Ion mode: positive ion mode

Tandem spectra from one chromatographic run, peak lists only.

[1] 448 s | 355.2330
(79.0577 11%)
(91.0564 26%)
(103.0598 4%)
(105.0764 15%)
(107.0891 6%)
(109.1027 4%)
(115.0640 5%)
(117.0741 6%)
(119.0503 18%)
(119.0890 29%)
(120.0944 7%)
(121.0669 28%)
(121.1008 6%)
(122.0796 6%)
(128.0701 6%)
(129.0747 14%)
(133.0996 5%)
(134.1033 4%)
(135.0493 13%)
(135.0793 7%)
(135.0898 6%)
(137.1028 24%)
(138.0995 4%)
(147.0468 12%)
(147.0837 7%)
(149.1004 12%)
(149.1346 9%)
(161.0999 18%)
(162.1010 5%)
(175.0800 100%)
(176.0847 16%)
(177.1314 84%)
(178.1265 4%)
(178.1397 5%)
(191.1103 98%)
(192.1146 4%)

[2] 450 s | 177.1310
(65.8986 19%)
(78.9868 62%)
(80.0549 21%)
(109.0150 100%)
(124.0592 20%)
(134.0971 49%)
(134.1124 23%)
(140.9350 22%)
(140.9459 35%)
(146.0744 19%)

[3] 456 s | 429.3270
(109.1052 2%)
(120.9862 3%)
(124.1255 4%)
(130.0686 3%)
(135.1238 4%)
(138.9916 5%)
(154.9909 14%)
(198.0582 2%)
(202.1708 3%)
(237.1179 3%)
(266.1422 3%)
(278.8798 3%)
(295.1644 3%)
(306.0806 3%)
(311.3122 6%)
(318.0689 2%)
(323.2491 3%)
(347.8226 3%)
(348.8254 3%)
(429.3305 100%)

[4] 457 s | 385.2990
(86.1002 4%)
(93.0753 4%)
(103.0605 5%)
(107.0634 4%)
(109.0682 5%)
(111.0883 4%)
(161.0050 4%)
(236.2427 9%)
(276.9237 4%)
(287.8578 7%)
(288.8682 4%)
(303.8665 5%)
(385.3032 100%)

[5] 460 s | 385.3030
(80.0607 15%)
(81.0748 6%)
(84.0481 6%)
(86.1040 5%)
(184.0847 6%)
(184.9698 5%)
(249.1150 7%)
(252.8709 7%)
(255.2150 6%)
(270.8590 5%)
(287.8527 5%)
(289.8484 5%)
(343.1883 5%)
(343.9817 7%)
(385.2975 100%)

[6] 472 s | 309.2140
(65.8905 4%)
(72.0451 5%)
(105.9510 13%)
(134.0682 5%)
(193.8764 10%)
(209.8789 100%)
(210.8775 15%)
(210.8891 8%)
(211.8861 5%)
(212.8760 5%)
(227.8977 16%)
(228.8966 7%)
(230.0253 4%)
(245.9020 5%)
(286.9302 6%)

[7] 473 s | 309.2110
(132.9049 3%)
(163.1023 3%)
(167.0580 3%)
(175.1579 19%)
(175.1920 3%)
(179.0631 3%)
(192.8691 3%)
(196.1211 3%)
(204.0947 3%)
(209.8797 100%)
(210.8859 8%)
(211.8686 5%)
(211.8808 4%)
(212.8773 3%)
(227.8861 14%)
(228.1770 3%)
(228.9034 3%)
(249.1102 3%)
(249.9049 5%)
(250.8987 3%)
(252.9043 3%)
(268.9305 3%)
(280.1154 3%)

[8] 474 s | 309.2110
(98.1105 7%)
(99.0866 6%)
(106.9049 4%)
(134.1124 5%)
(148.9053 9%)
(161.0996 5%)
(192.8728 4%)
(198.9356 7%)
(209.8785 100%)
(210.8700 6%)
(210.8797 14%)
(210.8880 8%)
(211.8756 20%)
(211.8951 5%)
(220.1226 7%)
(227.8806 14%)
(227.8918 54%)
(235.2193 5%)
(245.9055 5%)
(268.9053 4%)

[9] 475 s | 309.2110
(83.0933 5%)
(135.0286 5%)
(188.9303 6%)
(192.8753 14%)
(195.0881 4%)
(205.1006 4%)
(209.8802 100%)
(210.7627 6%)
(210.8788 14%)
(211.8795 15%)
(215.1476 4%)
(217.8935 11%)
(227.8856 36%)
(227.8987 10%)
(229.8857 5%)
(234.8991 5%)
(250.9032 21%)
(267.2721 7%)
(268.2717 5%)
(291.1436 6%)

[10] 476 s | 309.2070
(63.9175 4%)
(95.0672 4%)
(107.0898 4%)
(161.0972 4%)
(209.8796 100%)
(210.8684 10%)
(210.8872 19%)
(211.8725 10%)
(219.8006 4%)
(225.1156 4%)
(227.0509 6%)
(227.8909 24%)
(228.8841 8%)
(229.8988 10%)
(230.1437 4%)
(245.8980 12%)
(250.9101 13%)

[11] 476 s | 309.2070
(81.0764 5%)
(96.0928 5%)
(114.0355 9%)
(145.0917 16%)
(193.0850 5%)
(207.8792 5%)
(209.8822 100%)
(210.8933 10%)
(212.8738 4%)
(227.8884 30%)
(228.8992 14%)
(229.8799 4%)
(229.9041 8%)
(245.9003 17%)
(250.8972 5%)
(268.9175 5%)

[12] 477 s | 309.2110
(77.0448 5%)
(78.9866 4%)
(79.0557 4%)
(135.0416 4%)
(146.0687 9%)
(158.9412 6%)
(160.1291 4%)
(161.0992 5%)
(167.0579 5%)
(167.0836 7%)
(169.0875 4%)
(183.0661 7%)
(195.1134 4%)
(209.8802 100%)
(210.8794 25%)
(211.8790 21%)
(212.8820 4%)
(227.8880 31%)
(227.9066 7%)
(228.8911 8%)
(232.2946 5%)
(233.8591 5%)
(245.8975 4%)
(249.1294 4%)
(250.9041 17%)
(272.0795 8%)
(296.1547 4%)

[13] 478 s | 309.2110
(95.0806 5%)
(109.0729 6%)
(117.0729 5%)
(130.0629 5%)
(186.0697 5%)
(192.8696 5%)
(198.0813 5%)
(207.8833 11%)
(209.8799 100%)
(210.8731 9%)
(210.8826 6%)
(210.8939 5%)
(211.8775 16%)
(211.8911 8%)
(211.8968 5%)
(212.8849 5%)
(227.8889 44%)
(228.8902 5%)
(242.0711 6%)
(245.8978 11%)
(252.9094 6%)
(267.1194 5%)
(268.2838 5%)

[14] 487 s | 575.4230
(107.0871 2%)
(111.0877 1%)
(120.0983 1%)
(133.1038 1%)
(141.0840 1%)
(143.1622 1%)
(147.1113 2%)
(171.1260 1%)
(174.9951 1%)
(265.0860 1%)
(278.1861 1%)
(295.3235 1%)
(318.2081 1%)
(320.2324 1%)
(377.3182 1%)
(386.1812 1%)
(393.2122 1%)
(394.2092 1%)
(397.3615 1%)
(433.2134 1%)
(455.3537 1%)
(459.7437 1%)
(474.8210 1%)
(476.8206 1%)
(494.0208 1%)
(496.5350 1%)
(558.7880 1%)
(575.4246 100%)

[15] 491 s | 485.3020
(77.0383 2%)
(79.0558 1%)
(91.0580 48%)
(92.0607 4%)
(93.0754 1%)
(103.0427 2%)
(103.0590 1%)
(104.0664 6%)
(105.0734 10%)
(131.0897 1%)
(133.1049 100%)
(134.1079 8%)
(147.0829 2%)
(149.1010 2%)
(244.2757 2%)

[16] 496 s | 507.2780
(87.0465 5%)
(89.0634 8%)
(93.0735 7%)
(133.1078 11%)
(143.0869 4%)
(153.0051 5%)
(255.2306 7%)
(288.8960 5%)
(347.7789 4%)
(350.1581 6%)
(359.1800 10%)
(369.7795 6%)
(389.7677 5%)
(425.7977 5%)
(426.8185 6%)
(474.8283 7%)
(507.2837 100%)

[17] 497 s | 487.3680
(68.0579 1%)
(83.0876 1%)
(85.0654 1%)
(91.0615 1%)
(105.0727 2%)
(105.0869 1%)
(118.0488 1%)
(121.0338 1%)
(130.0666 1%)
(134.1095 2%)
(199.1678 1%)
(203.1394 1%)
(261.1220 1%)
(305.1464 1%)
(305.1715 5%)
(369.8783 1%)
(411.1180 1%)
(487.3699 100%)

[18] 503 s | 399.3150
(103.9624 6%)
(104.1039 7%)
(123.1165 5%)
(124.9993 7%)
(182.0664 6%)
(184.0813 12%)
(211.1517 8%)
(255.1296 7%)
(264.2779 8%)
(265.2720 6%)
(266.0316 5%)
(291.9615 5%)
(302.9942 5%)
(399.3138 100%)

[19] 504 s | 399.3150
(81.0701 4%)
(81.0772 4%)
(100.0729 4%)
(116.0836 12%)
(155.1438 4%)
(192.8607 4%)
(240.1083 5%)
(241.0573 3%)
(264.2803 3%)
(281.0579 15%)
(399.3159 100%)

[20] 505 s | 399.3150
(69.0321 3%)
(83.0921 11%)
(97.1046 10%)
(125.0022 3%)
(125.1126 3%)
(137.1030 3%)
(172.1267 4%)
(184.0748 3%)
(259.8994 4%)
(264.2822 3%)
(294.1223 3%)
(352.1527 3%)
(358.2398 3%)
(399.3129 100%)

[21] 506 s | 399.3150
(86.0968 11%)
(93.0730 5%)
(94.0733 4%)
(95.0756 5%)
(98.9878 5%)
(164.9325 4%)
(167.0637 4%)
(192.8669 4%)
(198.0583 4%)
(227.8923 9%)
(263.9479 4%)
(327.0956 4%)
(399.3163 100%)

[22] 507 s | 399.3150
(71.0914 11%)
(85.1023 4%)
(88.0792 3%)
(95.0867 7%)
(98.9895 4%)
(116.0552 3%)
(116.0695 4%)
(117.0232 4%)
(130.0652 6%)
(139.1136 4%)
(150.0315 8%)
(159.0583 8%)
(160.1243 4%)
(184.0724 9%)
(192.8690 5%)
(219.1102 10%)
(264.2719 5%)
(298.8833 3%)
(399.3177 100%)

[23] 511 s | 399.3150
(67.0605 5%)
(86.1008 12%)
(95.0262 6%)
(95.0936 5%)
(125.0054 9%)
(137.8808 4%)
(166.0784 6%)
(171.0090 6%)
(172.1026 8%)
(184.0730 5%)
(206.0416 9%)
(212.1019 4%)
(217.1238 4%)
(219.1721 5%)
(256.0887 4%)
(264.2622 4%)
(298.2949 5%)
(304.8548 11%)
(318.8772 5%)
(382.2952 5%)
(399.3097 100%)

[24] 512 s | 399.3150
(71.0751 8%)
(81.0709 4%)
(86.0992 4%)
(97.0995 4%)
(108.0841 5%)
(110.0719 5%)
(154.1639 5%)
(184.0797 11%)
(192.8742 8%)
(315.1506 4%)
(399.3146 100%)

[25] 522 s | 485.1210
(116.0591 13%)
(132.0468 13%)
(132.0552 21%)
(145.1074 12%)
(147.1247 16%)
(184.0832 15%)
(184.9538 16%)
(195.1509 16%)
(208.0513 12%)
(219.1754 28%)
(247.0097 13%)
(348.8074 32%)
(361.2929 17%)
(371.3524 18%)
(485.1237 100%)

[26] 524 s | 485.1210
(107.0954 5%)
(126.0590 6%)
(133.1024 6%)
(136.0826 6%)
(160.0333 7%)
(161.1419 10%)
(198.1381 16%)
(219.1803 26%)
(241.1357 6%)
(466.4577 6%)
(485.1186 100%)

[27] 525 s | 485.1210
(132.0513 9%)
(173.1368 6%)
(185.0821 7%)
(207.0310 6%)
(219.1710 6%)
(244.9070 7%)
(278.8874 6%)
(365.0972 6%)
(420.8316 6%)
(426.3256 6%)
(430.3240 6%)
(458.4268 7%)
(485.1239 100%)

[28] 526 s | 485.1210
(133.0566 17%)
(136.0128 19%)
(158.1087 20%)
(168.9580 19%)
(180.0515 20%)
(196.1163 30%)
(197.0862 17%)
(208.0559 20%)
(234.9515 20%)
(253.0942 20%)
(258.1781 22%)
(288.9911 17%)
(367.8118 22%)
(469.2544 20%)
(485.1250 100%)

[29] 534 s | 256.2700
(102.0944 44%)
(106.0656 7%)
(114.0977 6%)
(115.0538 6%)
(129.1539 5%)
(130.1225 5%)
(130.1342 6%)
(144.1427 6%)
(157.9642 8%)
(173.1818 6%)
(181.0109 6%)
(186.1935 12%)
(188.1018 6%)
(202.9032 5%)
(211.2259 5%)
(212.2419 7%)
(214.0447 5%)
(243.1091 5%)
(256.2694 100%)

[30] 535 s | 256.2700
(57.0386 3%)
(57.0723 7%)
(67.0591 3%)
(69.0721 4%)
(70.0764 6%)
(71.0539 3%)
(72.0871 5%)
(74.0642 33%)
(79.0579 11%)
(81.0723 5%)
(83.0542 3%)
(83.0877 10%)
(85.0664 3%)
(85.1058 5%)
(86.0660 3%)
(88.0775 100%)
(89.0764 3%)
(91.0623 3%)
(93.0702 7%)
(93.0774 3%)
(96.0826 3%)
(97.0718 3%)
(97.1024 11%)
(102.0936 65%)
(103.0973 10%)
(114.0938 3%)
(116.1104 8%)
(148.0942 3%)
(155.9891 3%)
(158.1578 11%)
(256.2739 65%)
